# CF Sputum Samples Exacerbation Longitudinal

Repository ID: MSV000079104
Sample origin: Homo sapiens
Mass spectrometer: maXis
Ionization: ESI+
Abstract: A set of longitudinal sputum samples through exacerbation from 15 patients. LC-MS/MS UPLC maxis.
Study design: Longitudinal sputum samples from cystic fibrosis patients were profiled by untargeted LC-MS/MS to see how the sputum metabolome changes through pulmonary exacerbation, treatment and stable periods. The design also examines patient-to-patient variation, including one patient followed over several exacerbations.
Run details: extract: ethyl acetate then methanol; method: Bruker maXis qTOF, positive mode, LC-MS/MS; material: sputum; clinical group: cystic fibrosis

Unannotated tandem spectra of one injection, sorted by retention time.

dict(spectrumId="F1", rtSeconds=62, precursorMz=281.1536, Mz=np.array([92.0587, 119.0520, 136.0770, 154.0825, 160.9858, 190.9255, 221.9385, 231.0144, 242.9186, 243.9278, 251.9120, 256.8924, 265.8885, 269.9223]), abundance=np.array([15, 22, 100, 18, 17, 19, 19, 18, 17, 17, 16, 16, 16, 31]))

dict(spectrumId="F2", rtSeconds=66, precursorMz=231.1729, Mz=np.array([116.9342, 118.0689, 129.1042, 151.9216, 161.9574, 176.9148, 177.9142, 183.9155, 194.9107, 200.9480, 212.9201, 214.9533, 216.9370, 217.9289]), abundance=np.array([82, 50, 54, 62, 63, 47, 47, 47, 50, 100, 50, 75, 49, 58]))

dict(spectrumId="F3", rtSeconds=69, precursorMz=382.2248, Mz=np.array([129.1043, 130.0508, 130.1124, 136.0748, 168.1116, 186.1248, 188.9179, 260.9113, 311.1310, 320.3891, 330.9044, 331.2160, 343.8480, 370.8900]), abundance=np.array([61, 44, 45, 100, 45, 53, 68, 43, 51, 44, 43, 57, 43, 43]))

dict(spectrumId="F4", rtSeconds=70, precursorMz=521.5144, Mz=np.array([244.0957, 366.8498, 387.8674, 400.8339, 406.3834, 424.4711, 428.2585, 432.8712, 466.3207, 480.4926, 488.4919, 498.5017, 507.5023, 508.4952]), abundance=np.array([51, 45, 48, 40, 65, 40, 41, 39, 45, 100, 41, 81, 62, 48]))

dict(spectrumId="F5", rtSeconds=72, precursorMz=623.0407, Mz=np.array([236.9445, 394.1007, 415.9745, 424.8264, 436.5227, 457.1435, 476.0058, 477.9985, 478.1140, 516.1033, 540.0120, 555.2305, 558.0238, 623.0421]), abundance=np.array([16, 15, 17, 15, 17, 17, 16, 23, 15, 17, 76, 18, 18, 100]))

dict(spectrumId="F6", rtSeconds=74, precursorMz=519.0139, Mz=np.array([316.1145, 343.1914, 416.8571, 418.8083, 428.8421, 430.7373, 442.5109, 444.7903, 449.9679, 451.4962, 469.0235, 498.4958, 507.5103, 516.2344]), abundance=np.array([34, 36, 35, 40, 34, 40, 34, 34, 37, 78, 36, 68, 100, 34]))

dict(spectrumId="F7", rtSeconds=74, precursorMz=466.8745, Mz=np.array([131.0813, 267.1069, 270.9326, 285.0774, 306.8700, 337.8443, 348.9149, 350.8849, 352.8755, 358.4438, 359.2431, 361.8691, 366.7888, 370.8893]), abundance=np.array([43, 41, 43, 47, 47, 43, 47, 92, 74, 41, 58, 47, 40, 100]))

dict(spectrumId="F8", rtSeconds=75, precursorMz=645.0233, Mz=np.array([324.3340, 340.8542, 366.0078, 400.8578, 416.0326, 426.8470, 443.5278, 455.9316, 494.5498, 494.8199, 519.2504, 531.7781, 567.6370, 577.2363]), abundance=np.array([72, 66, 69, 100, 77, 64, 74, 70, 69, 96, 81, 87, 77, 72]))

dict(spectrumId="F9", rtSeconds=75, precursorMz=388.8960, Mz=np.array([149.0241, 152.9511, 230.9217, 273.0825, 290.8956, 300.9200, 310.9204, 316.8581, 327.8956, 329.8827, 330.8936, 332.3924, 352.8862, 370.8884]), abundance=np.array([100, 43, 46, 45, 41, 49, 53, 50, 41, 43, 46, 43, 48, 59]))

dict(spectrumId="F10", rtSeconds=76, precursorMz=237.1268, Mz=np.array([120.0825, 140.0854, 148.9534, 149.9070, 154.9488, 159.0860, 168.9142, 168.9289, 178.9199, 186.9372, 193.9625, 200.9258, 216.9369, 218.9385]), abundance=np.array([100, 29, 27, 29, 24, 26, 24, 24, 31, 26, 25, 40, 34, 35]))

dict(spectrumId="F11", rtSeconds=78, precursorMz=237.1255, Mz=np.array([101.9524, 103.0555, 113.0078, 120.0819, 134.9410, 135.9610, 155.9209, 182.9559, 192.9576, 199.9393, 200.9278, 218.9396, 231.7652, 234.9395]), abundance=np.array([22, 51, 21, 100, 21, 20, 25, 22, 24, 27, 48, 32, 27, 33]))

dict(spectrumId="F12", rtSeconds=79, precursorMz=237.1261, Mz=np.array([99.0891, 101.9544, 104.0570, 120.0824, 134.9427, 173.9310, 177.0922, 191.9444, 198.9254, 200.9281, 214.9454, 218.9390, 231.9518, 234.9381]), abundance=np.array([41, 47, 41, 100, 73, 41, 41, 46, 66, 74, 44, 46, 49, 50]))

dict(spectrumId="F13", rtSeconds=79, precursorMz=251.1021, Mz=np.array([115.9699, 117.9997, 129.1035, 140.9181, 165.9665, 173.9354, 179.9320, 191.9451, 200.9479, 211.9760, 212.9197, 216.9317, 230.9315, 234.9497]), abundance=np.array([34, 37, 44, 63, 35, 36, 40, 58, 67, 36, 47, 46, 52, 100]))

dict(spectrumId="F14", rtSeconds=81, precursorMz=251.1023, Mz=np.array([148.9121, 155.9215, 165.9280, 170.0240, 170.9709, 178.9219, 191.9445, 200.9276, 200.9478, 201.9536, 208.9393, 209.9503, 216.9393, 234.9518]), abundance=np.array([26, 26, 29, 34, 32, 27, 28, 27, 54, 26, 27, 38, 100, 79]))

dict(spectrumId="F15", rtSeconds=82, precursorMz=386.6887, Mz=np.array([88.9575, 155.0826, 182.9263, 215.1438, 271.0440, 283.0581, 294.1232, 299.9036, 300.9201, 307.9098, 320.8856, 329.8915, 340.8763, 343.2070]), abundance=np.array([52, 51, 54, 81, 51, 52, 60, 100, 56, 59, 89, 88, 52, 72]))

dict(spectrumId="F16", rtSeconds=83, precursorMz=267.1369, Mz=np.array([103.0525, 120.0815, 134.9419, 136.9397, 145.0037, 152.9616, 168.9255, 174.9008, 180.9497, 194.9143, 200.9226, 201.9253, 220.9655, 222.9194]), abundance=np.array([20, 100, 19, 20, 25, 20, 31, 20, 20, 31, 28, 22, 23, 20]))

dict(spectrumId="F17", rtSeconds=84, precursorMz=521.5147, Mz=np.array([337.2264, 375.2914, 424.4821, 425.8389, 432.8589, 441.3343, 442.4870, 451.4948, 452.4875, 483.0353, 489.4953, 492.8341, 498.4877, 507.4969]), abundance=np.array([44, 38, 42, 72, 37, 40, 100, 71, 38, 40, 66, 38, 62, 48]))

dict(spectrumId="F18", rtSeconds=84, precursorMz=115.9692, Mz=np.array([97.9552, 98.0025, 98.9307, 99.9926, 102.9960, 113.0375]), abundance=np.array([100, 72, 33, 79, 46, 8]))

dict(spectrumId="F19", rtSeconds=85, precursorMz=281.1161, Mz=np.array([91.0552, 120.0816, 124.0043, 130.0875, 166.0910, 200.0763, 228.9410, 234.9421, 239.9223, 243.9091, 256.9116, 260.9266, 262.9372, 276.9108]), abundance=np.array([26, 100, 25, 38, 39, 27, 24, 34, 24, 24, 34, 24, 22, 28]))

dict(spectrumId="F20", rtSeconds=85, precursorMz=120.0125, Mz=np.array([97.9926, 116.9320]), abundance=np.array([39, 100]))

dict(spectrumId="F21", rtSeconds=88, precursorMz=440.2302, Mz=np.array([143.0839, 144.0873, 212.1042, 297.9034, 312.8394, 316.6668, 319.3854, 321.0592, 324.8790, 357.8789, 359.8922, 367.7118, 409.0074, 415.9271]), abundance=np.array([100, 48, 56, 53, 53, 51, 58, 55, 55, 57, 55, 52, 69, 50]))

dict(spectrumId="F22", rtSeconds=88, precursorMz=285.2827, Mz=np.array([110.0716, 136.0724, 148.0415, 153.0028, 166.0665, 193.8876, 198.9228, 216.9306, 232.9335, 234.8933, 234.9409, 239.9346, 243.9278, 270.8994]), abundance=np.array([100, 57, 58, 54, 52, 59, 79, 52, 53, 54, 68, 60, 55, 53]))

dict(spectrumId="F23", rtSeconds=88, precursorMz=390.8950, Mz=np.array([98.0616, 129.0997, 148.0221, 149.0252, 257.8854, 274.9009, 292.3545, 312.9096, 312.9447, 325.1302, 327.8884, 334.8734, 346.8808, 357.8789]), abundance=np.array([45, 51, 51, 100, 48, 46, 49, 68, 51, 47, 46, 58, 51, 49]))

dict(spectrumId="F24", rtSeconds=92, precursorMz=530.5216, Mz=np.array([120.0647, 324.9041, 409.7000, 415.8784, 422.9662, 430.8819, 437.5171, 442.4848, 473.3002, 477.9095, 480.4802, 489.8344, 495.5949, 498.4789]), abundance=np.array([36, 33, 37, 40, 38, 47, 43, 100, 40, 44, 42, 34, 41, 34]))

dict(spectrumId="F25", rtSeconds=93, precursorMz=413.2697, Mz=np.array([178.0416, 233.0243, 274.8967, 292.9080, 316.8532, 318.9019, 332.8848, 334.8662, 350.8657, 353.8805, 368.8860, 370.8897, 372.8572, 384.3729]), abundance=np.array([38, 41, 80, 43, 49, 40, 35, 48, 37, 48, 35, 100, 36, 38]))

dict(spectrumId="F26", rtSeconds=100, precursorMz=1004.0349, Mz=np.array([186.0756, 539.7705, 622.0297, 747.6965, 809.6331, 840.5472, 869.5739, 913.6527, 915.5486, 944.0020, 945.0067, 945.1771, 945.9993, 1001.3353]), abundance=np.array([11, 13, 8, 13, 17, 11, 13, 9, 16, 100, 20, 15, 15, 12]))

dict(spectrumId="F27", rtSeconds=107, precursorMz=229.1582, Mz=np.array([100.9641, 108.0369, 116.0736, 116.9320, 119.0593, 141.1095, 159.0233, 161.9377, 186.9753, 191.9456, 195.9154, 200.9502, 212.9213, 224.1364]), abundance=np.array([45, 52, 58, 51, 50, 50, 57, 56, 47, 98, 49, 100, 81, 46]))

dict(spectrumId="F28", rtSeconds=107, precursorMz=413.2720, Mz=np.array([274.8937, 299.9094, 301.1409, 303.0713, 315.1210, 330.3942, 334.8662, 335.8551, 342.9186, 350.8848, 352.8676, 359.1564, 360.8783, 370.8911]), abundance=np.array([50, 45, 52, 55, 45, 49, 73, 59, 47, 62, 83, 47, 52, 100]))

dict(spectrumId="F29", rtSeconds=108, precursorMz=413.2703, Mz=np.array([189.0219, 274.8943, 290.8965, 292.9017, 307.9028, 310.9220, 314.8597, 334.2216, 334.8688, 340.9224, 350.8744, 354.8786, 368.8849, 370.8883]), abundance=np.array([48, 53, 42, 44, 71, 47, 63, 42, 52, 53, 61, 51, 51, 100]))

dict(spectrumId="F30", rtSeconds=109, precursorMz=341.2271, Mz=np.array([110.0711, 217.0601, 242.8970, 244.9239, 257.0903, 276.1728, 277.2255, 278.9163, 279.9028, 280.1692, 281.8974, 296.0685, 319.7288, 338.9133]), abundance=np.array([100, 34, 30, 38, 30, 31, 31, 35, 33, 49, 36, 30, 30, 36]))

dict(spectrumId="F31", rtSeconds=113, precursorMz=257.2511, Mz=np.array([140.9157, 152.9536, 154.9687, 158.9290, 182.9371, 183.9164, 196.9451, 201.9103, 216.9309, 218.9383, 220.0907, 234.9444, 236.9489, 252.9514]), abundance=np.array([55, 39, 39, 44, 38, 45, 38, 44, 43, 89, 40, 60, 100, 82]))

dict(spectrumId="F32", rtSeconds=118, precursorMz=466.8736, Mz=np.array([312.3890, 332.8645, 350.8731, 368.8843, 370.8828, 371.8901, 372.8759, 374.3359, 388.8956, 394.1758, 398.1092, 420.4038, 427.8303, 464.8778]), abundance=np.array([35, 41, 53, 33, 100, 68, 45, 32, 74, 33, 36, 32, 32, 34]))

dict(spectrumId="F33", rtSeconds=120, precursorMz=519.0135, Mz=np.array([309.9386, 380.8366, 409.1886, 409.7242, 418.8790, 422.9048, 434.8113, 437.9126, 442.4800, 446.8688, 451.4925, 460.8018, 498.4891, 510.9935]), abundance=np.array([33, 33, 30, 28, 29, 35, 28, 28, 51, 38, 100, 29, 37, 28]))

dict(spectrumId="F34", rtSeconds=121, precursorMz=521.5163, Mz=np.array([329.8554, 351.8916, 381.1291, 392.8217, 402.3854, 422.8352, 423.9614, 433.5078, 451.4942, 451.7851, 492.7723, 498.4914, 507.9995, 519.3093]), abundance=np.array([57, 41, 40, 43, 43, 46, 39, 48, 46, 45, 42, 100, 40, 45]))

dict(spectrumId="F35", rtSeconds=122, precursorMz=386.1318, Mz=np.array([168.0730, 267.9174, 273.9943, 274.8943, 290.9033, 296.9218, 297.8987, 307.8819, 319.7305, 320.1071, 320.3785, 330.4023, 356.9045, 376.8777]), abundance=np.array([61, 70, 65, 66, 100, 74, 69, 65, 79, 73, 62, 67, 67, 63]))

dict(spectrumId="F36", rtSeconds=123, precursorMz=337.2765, Mz=np.array([170.1096, 209.9965, 213.9196, 216.9956, 242.8287, 242.9063, 248.9233, 260.9145, 263.8836, 269.9234, 274.8911, 276.8968, 280.8759, 299.9128]), abundance=np.array([58, 57, 61, 57, 56, 57, 62, 57, 100, 93, 66, 80, 61, 75]))

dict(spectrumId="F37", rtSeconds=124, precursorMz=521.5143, Mz=np.array([274.0898, 366.1335, 387.3463, 388.8636, 389.0324, 407.8893, 409.8975, 425.3558, 430.6548, 440.4651, 445.8578, 451.5002, 470.4038, 507.5021]), abundance=np.array([73, 76, 73, 66, 95, 71, 69, 68, 68, 62, 69, 92, 64, 100]))

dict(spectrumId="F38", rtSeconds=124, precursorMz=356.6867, Mz=np.array([212.9166, 230.9372, 248.9390, 264.8932, 267.1224, 271.9285, 284.0568, 299.9059, 307.9063, 309.9106, 313.9175, 316.9183, 327.8848, 330.8958]), abundance=np.array([40, 100, 54, 46, 40, 49, 44, 47, 67, 52, 55, 46, 47, 48]))

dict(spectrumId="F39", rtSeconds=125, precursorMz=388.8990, Mz=np.array([129.1087, 132.1018, 149.0259, 171.0714, 259.1718, 288.8972, 290.9008, 298.9176, 312.9126, 316.8494, 328.3837, 333.9197, 335.8787, 339.3604]), abundance=np.array([42, 68, 100, 36, 43, 41, 42, 43, 43, 61, 42, 45, 37, 37]))

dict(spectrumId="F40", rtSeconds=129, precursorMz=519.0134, Mz=np.array([172.0733, 252.0415, 272.9576, 361.9112, 362.1649, 363.9092, 375.8661, 392.8691, 393.8835, 405.3450, 409.1282, 498.5001, 498.9945, 516.8134]), abundance=np.array([44, 46, 59, 48, 41, 42, 41, 56, 43, 43, 44, 100, 48, 46]))

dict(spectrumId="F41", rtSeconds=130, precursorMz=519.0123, Mz=np.array([203.0950, 335.8536, 367.7347, 389.9240, 400.3320, 403.0044, 415.2536, 417.3367, 451.5055, 473.9066, 480.3796, 480.4830, 490.0943, 507.4979]), abundance=np.array([58, 58, 70, 78, 64, 60, 64, 61, 100, 63, 64, 70, 62, 63]))

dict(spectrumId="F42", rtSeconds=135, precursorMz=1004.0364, Mz=np.array([380.1806, 549.2535, 717.7350, 876.1534, 885.6396, 901.2967, 942.5236, 943.4953, 944.0027, 945.0132, 946.0013, 946.5176, 959.9186, 985.0596]), abundance=np.array([13, 7, 12, 14, 12, 9, 8, 9, 100, 38, 30, 7, 13, 9]))

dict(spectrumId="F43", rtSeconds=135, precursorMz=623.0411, Mz=np.array([416.9857, 467.9337, 475.9883, 476.0232, 477.9963, 479.7778, 523.2808, 530.8195, 536.2530, 540.0151, 541.0148, 546.2074, 558.0264, 623.0417]), abundance=np.array([16, 20, 17, 17, 43, 16, 23, 17, 19, 67, 17, 18, 23, 100]))

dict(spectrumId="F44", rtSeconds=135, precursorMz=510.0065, Mz=np.array([280.9459, 317.3649, 323.8898, 324.0187, 338.9243, 351.9588, 359.8696, 374.8559, 377.4111, 388.8937, 396.8673, 406.8851, 417.8614, 435.4049]), abundance=np.array([46, 44, 39, 49, 42, 44, 38, 51, 47, 100, 44, 40, 44, 45]))

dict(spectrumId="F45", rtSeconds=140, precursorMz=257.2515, Mz=np.array([97.9946, 133.9819, 149.9875, 158.9333, 183.9394, 185.9236, 188.9398, 198.9255, 200.9272, 201.9217, 218.9394, 221.9326, 234.9476, 236.9519]), abundance=np.array([36, 47, 31, 43, 29, 27, 31, 33, 100, 34, 53, 28, 57, 60]))

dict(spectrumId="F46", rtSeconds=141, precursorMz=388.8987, Mz=np.array([94.0650, 149.0251, 159.0785, 256.0511, 283.9159, 294.8993, 297.9030, 312.9179, 313.3817, 320.8917, 329.3893, 330.9262, 336.1637, 370.8861]), abundance=np.array([46, 100, 51, 51, 56, 75, 48, 64, 56, 53, 54, 59, 52, 64]))

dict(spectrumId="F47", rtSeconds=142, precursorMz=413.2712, Mz=np.array([175.1088, 216.0995, 261.8862, 278.3301, 290.9033, 292.9066, 314.8545, 317.2018, 320.8974, 332.8592, 352.8779, 361.8771, 368.8947, 369.3814]), abundance=np.array([38, 37, 46, 39, 63, 100, 48, 44, 38, 47, 64, 39, 94, 40]))

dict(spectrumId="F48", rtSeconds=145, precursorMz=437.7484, Mz=np.array([127.0884, 155.0844, 223.1126, 244.1303, 252.1332, 298.8970, 303.9173, 312.1856, 312.6916, 312.8535, 359.8507, 359.8847, 360.7135, 380.2303]), abundance=np.array([100, 62, 39, 45, 60, 29, 30, 57, 33, 32, 31, 39, 46, 31]))

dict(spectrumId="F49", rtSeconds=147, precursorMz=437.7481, Mz=np.array([127.0879, 131.0859, 155.0841, 156.0877, 167.1300, 244.1308, 244.1797, 252.1390, 316.8864, 319.8551, 366.8765, 380.2317, 396.8517, 430.2584]), abundance=np.array([80, 21, 100, 20, 19, 39, 21, 34, 19, 22, 21, 36, 20, 20]))

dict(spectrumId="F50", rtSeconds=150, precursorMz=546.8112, Mz=np.array([200.1069, 227.1012, 287.1443, 365.0871, 431.8511, 433.7669, 434.2613, 439.2005, 471.3064, 476.7617, 478.8062, 489.7948, 490.0899, 490.1736]), abundance=np.array([42, 48, 50, 47, 52, 100, 68, 44, 46, 45, 43, 42, 44, 43]))

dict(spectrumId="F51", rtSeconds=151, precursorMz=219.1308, Mz=np.array([110.0722, 119.0376, 120.0843, 129.1042, 134.9448, 136.0794, 143.9989, 158.0185, 170.9179, 173.9336, 183.9587, 188.9836, 194.9282, 215.9532]), abundance=np.array([100, 30, 31, 27, 30, 33, 27, 31, 31, 28, 40, 31, 30, 28]))

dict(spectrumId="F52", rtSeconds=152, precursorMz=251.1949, Mz=np.array([129.1044, 130.1020, 171.9498, 183.0825, 192.9261, 196.0608, 198.9350, 200.9283, 200.9510, 210.9435, 210.9666, 234.9478, 242.1888, 243.1763]), abundance=np.array([100, 39, 43, 39, 37, 38, 38, 44, 73, 42, 51, 54, 50, 60]))

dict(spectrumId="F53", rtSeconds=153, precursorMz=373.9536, Mz=np.array([118.0884, 120.0835, 129.1028, 159.0910, 179.9027, 195.0767, 199.0778, 229.0795, 256.0893, 295.9350, 305.1259, 312.9044, 318.0140, 359.7110]), abundance=np.array([62, 65, 100, 63, 70, 81, 70, 68, 70, 76, 67, 91, 62, 68]))

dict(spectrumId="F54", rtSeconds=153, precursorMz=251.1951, Mz=np.array([110.0737, 120.0821, 129.1042, 131.0927, 181.0952, 182.9371, 185.9310, 186.0593, 198.9266, 200.9474, 201.9470, 216.9373, 225.1685, 234.9467]), abundance=np.array([44, 23, 100, 22, 23, 22, 26, 23, 33, 29, 48, 27, 25, 54]))

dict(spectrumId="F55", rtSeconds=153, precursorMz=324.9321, Mz=np.array([103.0748, 129.1050, 130.0919, 147.1138, 187.9235, 200.1392, 208.9451, 213.1295, 224.0887, 234.1472, 244.9234, 286.9204, 292.1108, 321.1803]), abundance=np.array([39, 100, 90, 81, 33, 54, 35, 42, 31, 40, 47, 30, 35, 50]))

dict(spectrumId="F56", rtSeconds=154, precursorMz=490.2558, Mz=np.array([152.0560, 230.1164, 263.1083, 315.1477, 323.2096, 341.1887, 350.0386, 359.1622, 367.1663, 389.2012, 391.9072, 410.9256, 411.7248, 424.8798]), abundance=np.array([58, 100, 26, 28, 30, 25, 25, 25, 26, 24, 27, 26, 27, 27]))

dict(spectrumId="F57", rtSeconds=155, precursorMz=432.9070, Mz=np.array([110.0730, 129.1035, 166.0569, 201.1250, 215.1427, 229.1157, 233.1540, 265.1241, 270.1862, 274.1606, 312.9123, 329.0282, 367.1526, 380.2256]), abundance=np.array([61, 70, 55, 50, 57, 60, 100, 60, 67, 64, 60, 59, 50, 51]))

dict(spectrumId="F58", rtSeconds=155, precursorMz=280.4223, Mz=np.array([93.0717, 101.9524, 120.0834, 131.0107, 134.9789, 166.0383, 169.1014, 183.1525, 210.0715, 220.9389, 230.9358, 238.9215, 253.1423, 266.1483]), abundance=np.array([61, 100, 64, 63, 61, 64, 61, 72, 59, 84, 62, 59, 60, 60]))

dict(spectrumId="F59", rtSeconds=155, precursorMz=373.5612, Mz=np.array([110.0713, 112.0726, 113.0721, 129.1039, 155.0863, 185.1646, 241.0889, 286.1772, 297.1551, 304.1255, 314.1891, 323.9077, 354.8885, 359.1938]), abundance=np.array([100, 44, 55, 63, 40, 55, 43, 56, 40, 40, 50, 39, 75, 50]))

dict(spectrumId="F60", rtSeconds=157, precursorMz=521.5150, Mz=np.array([136.0638, 243.1452, 277.1560, 279.1378, 380.7124, 383.1238, 406.1709, 407.7125, 423.7401, 451.4885, 479.7256, 498.9945, 507.4999, 514.2242]), abundance=np.array([82, 77, 63, 72, 54, 51, 50, 53, 57, 95, 50, 74, 100, 59]))

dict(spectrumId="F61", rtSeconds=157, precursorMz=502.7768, Mz=np.array([129.1033, 136.0685, 152.0618, 212.1042, 244.0974, 244.1330, 245.0793, 310.1769, 315.1335, 398.1966, 430.5267, 441.1922, 444.7064, 472.1450]), abundance=np.array([46, 100, 65, 51, 80, 56, 60, 62, 51, 66, 56, 45, 48, 45]))

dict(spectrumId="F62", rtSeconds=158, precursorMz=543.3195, Mz=np.array([129.1030, 147.1138, 155.0846, 173.0925, 186.1218, 226.1640, 230.1535, 248.1631, 319.2040, 397.2058, 424.4915, 451.5025, 525.3100, 543.3176]), abundance=np.array([33, 41, 25, 21, 16, 17, 19, 51, 30, 21, 18, 19, 18, 100]))

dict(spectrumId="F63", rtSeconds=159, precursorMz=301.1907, Mz=np.array([110.0695, 112.0884, 129.1040, 132.1026, 136.0774, 147.1118, 156.0746, 157.1091, 196.0803, 213.0950, 240.1403, 253.1708, 272.1355, 289.1681]), abundance=np.array([54, 61, 100, 54, 44, 51, 41, 52, 35, 51, 52, 40, 87, 44]))

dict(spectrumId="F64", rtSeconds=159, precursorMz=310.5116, Mz=np.array([110.0704, 120.0819, 129.1038, 151.0863, 191.0851, 220.9182, 226.1572, 227.1648, 228.8236, 229.1579, 250.8077, 260.9157, 276.9094, 290.8988]), abundance=np.array([47, 53, 100, 24, 33, 26, 31, 31, 24, 25, 25, 33, 28, 24]))

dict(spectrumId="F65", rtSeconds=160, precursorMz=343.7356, Mz=np.array([110.0703, 120.0810, 129.1041, 189.0958, 202.1375, 226.1232, 228.1733, 229.1308, 229.1609, 237.1345, 240.1371, 250.1283, 280.1792, 303.1510]), abundance=np.array([43, 35, 100, 25, 25, 29, 30, 26, 31, 33, 25, 27, 27, 26]))

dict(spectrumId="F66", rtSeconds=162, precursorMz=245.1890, Mz=np.array([91.0533, 94.0631, 97.0199, 101.9487, 111.0908, 120.0824, 121.9914, 124.9213, 141.1048, 161.9656, 168.9927, 182.0123, 212.9223, 230.9245]), abundance=np.array([58, 55, 62, 54, 58, 55, 57, 56, 59, 54, 54, 58, 54, 100]))

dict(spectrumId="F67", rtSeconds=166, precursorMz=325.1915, Mz=np.array([101.1081, 118.0863, 129.1042, 136.0740, 141.1036, 156.1054, 227.1061, 251.1173, 268.1434, 269.1259, 281.0827, 286.1520, 310.1765, 317.1138]), abundance=np.array([43, 43, 60, 50, 58, 42, 60, 43, 67, 100, 43, 75, 46, 42]))

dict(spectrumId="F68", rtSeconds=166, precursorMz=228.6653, Mz=np.array([97.9927, 118.0430, 127.0187, 129.1039, 141.0103, 143.9971, 158.0110, 166.1203, 167.0226, 183.1478, 186.9680, 193.1374, 205.0966, 209.9590]), abundance=np.array([15, 15, 19, 100, 15, 21, 16, 15, 15, 31, 16, 17, 16, 18]))

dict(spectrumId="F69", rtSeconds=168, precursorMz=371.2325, Mz=np.array([101.0181, 120.0871, 121.9914, 129.1030, 130.0515, 130.1073, 172.0542, 176.0872, 193.0987, 196.0831, 215.1397, 252.1585, 304.9764, 318.8690]), abundance=np.array([46, 33, 27, 50, 35, 29, 32, 32, 30, 30, 100, 35, 28, 39]))

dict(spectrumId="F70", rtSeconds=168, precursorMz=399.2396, Mz=np.array([96.0481, 113.0713, 120.0794, 129.1010, 130.0910, 136.0768, 139.0861, 181.0591, 186.1308, 248.1036, 268.1436, 286.1524, 355.3684, 378.1925]), abundance=np.array([39, 39, 52, 100, 40, 45, 69, 46, 41, 41, 69, 79, 39, 59]))

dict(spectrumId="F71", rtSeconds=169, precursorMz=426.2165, Mz=np.array([102.0559, 129.1016, 130.0868, 147.1173, 181.0630, 189.0890, 215.1408, 216.1445, 217.0856, 226.1575, 244.1689, 245.0824, 245.1701, 265.1190]), abundance=np.array([16, 29, 16, 21, 31, 17, 35, 20, 52, 30, 100, 18, 22, 19]))

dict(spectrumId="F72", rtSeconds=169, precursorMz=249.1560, Mz=np.array([98.0238, 102.0609, 110.0253, 113.1067, 120.0820, 129.1032, 141.1030, 177.1035, 196.1109, 200.9480, 211.1096, 212.9223, 223.1118, 240.1367]), abundance=np.array([10, 9, 15, 11, 9, 100, 39, 9, 9, 10, 9, 10, 14, 35]))

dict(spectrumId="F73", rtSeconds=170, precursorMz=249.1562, Mz=np.array([110.0237, 124.0389, 129.1037, 130.1092, 141.1036, 167.1300, 168.0523, 191.9442, 193.9458, 200.9463, 214.9191, 222.1273, 230.9328, 240.1390]), abundance=np.array([24, 19, 100, 20, 17, 17, 14, 13, 13, 20, 25, 16, 17, 44]))

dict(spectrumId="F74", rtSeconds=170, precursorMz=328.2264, Mz=np.array([102.0609, 110.0726, 120.0820, 129.1051, 136.0764, 168.0884, 209.0902, 215.1390, 216.1427, 225.0580, 229.1582, 242.9303, 255.1474, 276.9274]), abundance=np.array([14, 16, 100, 15, 16, 15, 21, 33, 21, 19, 28, 14, 15, 15]))

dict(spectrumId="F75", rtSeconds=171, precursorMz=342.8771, Mz=np.array([120.0837, 129.1032, 133.0856, 156.0781, 201.1267, 223.1483, 229.1535, 241.0550, 251.9215, 295.7946, 313.0577, 319.8978, 334.6895, 335.7201]), abundance=np.array([46, 100, 35, 29, 60, 28, 29, 25, 26, 26, 27, 25, 23, 28]))

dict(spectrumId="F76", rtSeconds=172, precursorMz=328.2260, Mz=np.array([119.0515, 120.0832, 129.1037, 136.0794, 152.0914, 169.0495, 171.0818, 176.0661, 182.1352, 213.8846, 229.1593, 242.0633, 243.0490, 271.0984]), abundance=np.array([52, 100, 90, 34, 29, 28, 27, 27, 28, 28, 27, 27, 28, 29]))

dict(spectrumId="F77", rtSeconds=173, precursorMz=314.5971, Mz=np.array([102.0538, 110.0724, 117.9976, 120.0814, 129.1049, 202.1149, 230.8874, 231.1203, 253.1663, 258.0677, 267.9403, 288.2021, 305.1224, 307.6898]), abundance=np.array([36, 62, 26, 41, 100, 36, 30, 34, 31, 38, 25, 28, 26, 25]))

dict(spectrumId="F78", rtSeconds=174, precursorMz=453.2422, Mz=np.array([84.0820, 129.1027, 136.0795, 165.0588, 187.0896, 201.1371, 209.0988, 244.1641, 306.2219, 314.1009, 371.1928, 375.8777, 395.1722, 443.7249]), abundance=np.array([32, 100, 50, 32, 36, 35, 36, 37, 35, 36, 32, 33, 39, 32]))

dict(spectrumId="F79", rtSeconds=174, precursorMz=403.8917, Mz=np.array([110.0738, 118.0906, 129.1051, 129.1562, 136.0777, 166.0909, 173.1280, 183.1573, 200.0519, 237.1403, 282.1463, 303.1649, 304.0595, 370.1162]), abundance=np.array([44, 42, 100, 32, 60, 40, 38, 45, 38, 43, 38, 41, 38, 38]))

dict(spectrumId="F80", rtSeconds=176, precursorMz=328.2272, Mz=np.array([110.0722, 129.1030, 143.1262, 158.0660, 164.1231, 183.0583, 183.1498, 214.0458, 215.1405, 226.0892, 236.9169, 245.0855, 247.1117, 249.1620]), abundance=np.array([100, 45, 28, 28, 28, 31, 27, 33, 61, 27, 36, 27, 29, 33]))

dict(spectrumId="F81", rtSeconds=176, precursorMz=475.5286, Mz=np.array([120.0850, 129.1044, 215.1417, 217.0851, 244.0972, 353.2256, 378.1151, 401.7549, 410.8086, 414.2668, 428.5222, 449.2084, 455.2241, 456.7119]), abundance=np.array([68, 100, 77, 46, 40, 40, 39, 40, 38, 45, 39, 38, 50, 37]))

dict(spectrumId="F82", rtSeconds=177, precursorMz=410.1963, Mz=np.array([110.0742, 129.1047, 136.0785, 141.1099, 169.1325, 197.1283, 201.1274, 240.1394, 255.1061, 272.1373, 274.9009, 334.8602, 368.8954, 386.1879]), abundance=np.array([39, 100, 43, 42, 65, 62, 93, 42, 39, 46, 41, 43, 47, 45]))

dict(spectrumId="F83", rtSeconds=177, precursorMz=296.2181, Mz=np.array([98.0978, 112.1126, 115.0864, 116.0720, 116.1049, 123.1184, 158.1183, 160.0212, 174.1496, 232.9315, 252.0732, 253.1293, 253.1575, 278.9061]), abundance=np.array([62, 27, 22, 31, 24, 28, 100, 21, 29, 28, 21, 50, 26, 21]))

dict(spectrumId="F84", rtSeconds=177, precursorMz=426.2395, Mz=np.array([129.1023, 136.0794, 199.1839, 209.1022, 211.1493, 227.1749, 235.1152, 237.1222, 240.1320, 247.1154, 368.6856, 381.1591, 407.2008, 421.2448]), abundance=np.array([85, 46, 100, 56, 45, 44, 68, 48, 59, 52, 44, 55, 51, 45]))

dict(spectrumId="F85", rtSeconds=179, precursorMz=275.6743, Mz=np.array([110.0725, 124.0698, 152.9561, 158.9295, 166.0622, 174.0334, 189.0985, 207.1253, 209.1046, 210.1609, 215.1205, 219.0880, 235.1237, 256.9403]), abundance=np.array([91, 33, 40, 31, 44, 32, 34, 70, 46, 29, 31, 32, 100, 30]))

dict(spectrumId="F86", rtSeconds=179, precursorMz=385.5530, Mz=np.array([120.0799, 121.0852, 129.1042, 136.0748, 147.1122, 171.0800, 243.1497, 251.1052, 254.1147, 255.0711, 278.1544, 279.1523, 319.1187, 329.1040]), abundance=np.array([100, 46, 41, 58, 39, 43, 37, 38, 38, 34, 76, 44, 38, 34]))

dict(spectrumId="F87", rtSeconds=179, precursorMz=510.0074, Mz=np.array([136.0794, 159.0760, 228.1377, 242.1191, 251.1548, 252.1569, 335.2157, 355.1846, 382.3918, 397.2361, 400.7184, 446.1934, 453.4745, 508.2442]), abundance=np.array([100, 55, 38, 37, 40, 49, 37, 47, 39, 45, 37, 38, 46, 59]))

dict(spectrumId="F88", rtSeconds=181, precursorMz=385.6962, Mz=np.array([129.1040, 130.0682, 136.0766, 147.1133, 170.0684, 182.0817, 189.0930, 229.1586, 235.1478, 249.1683, 278.1627, 279.1045, 297.9721, 342.8745]), abundance=np.array([53, 87, 100, 55, 52, 54, 45, 81, 43, 52, 51, 87, 47, 41]))

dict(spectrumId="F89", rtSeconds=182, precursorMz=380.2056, Mz=np.array([110.0707, 116.0771, 129.1013, 130.0648, 143.1214, 172.1090, 201.1267, 233.0851, 235.1121, 295.1988, 318.7838, 329.8988, 333.2292, 337.6980]), abundance=np.array([54, 33, 57, 30, 25, 35, 100, 24, 61, 28, 26, 25, 27, 28]))

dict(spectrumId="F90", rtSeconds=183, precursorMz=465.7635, Mz=np.array([110.0708, 136.0775, 169.1118, 169.1362, 215.1398, 215.1564, 217.1324, 243.1430, 263.1470, 334.1089, 341.1630, 374.7288, 388.8983, 436.2151]), abundance=np.array([68, 99, 58, 58, 100, 82, 66, 73, 75, 78, 62, 59, 72, 63]))

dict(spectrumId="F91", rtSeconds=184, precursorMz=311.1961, Mz=np.array([110.0728, 117.9998, 129.1035, 136.0755, 157.1357, 162.1032, 166.0634, 181.1086, 197.1323, 207.1258, 209.1076, 227.1104, 235.1215, 306.1608]), abundance=np.array([48, 20, 93, 39, 68, 33, 39, 37, 20, 19, 46, 18, 100, 22]))
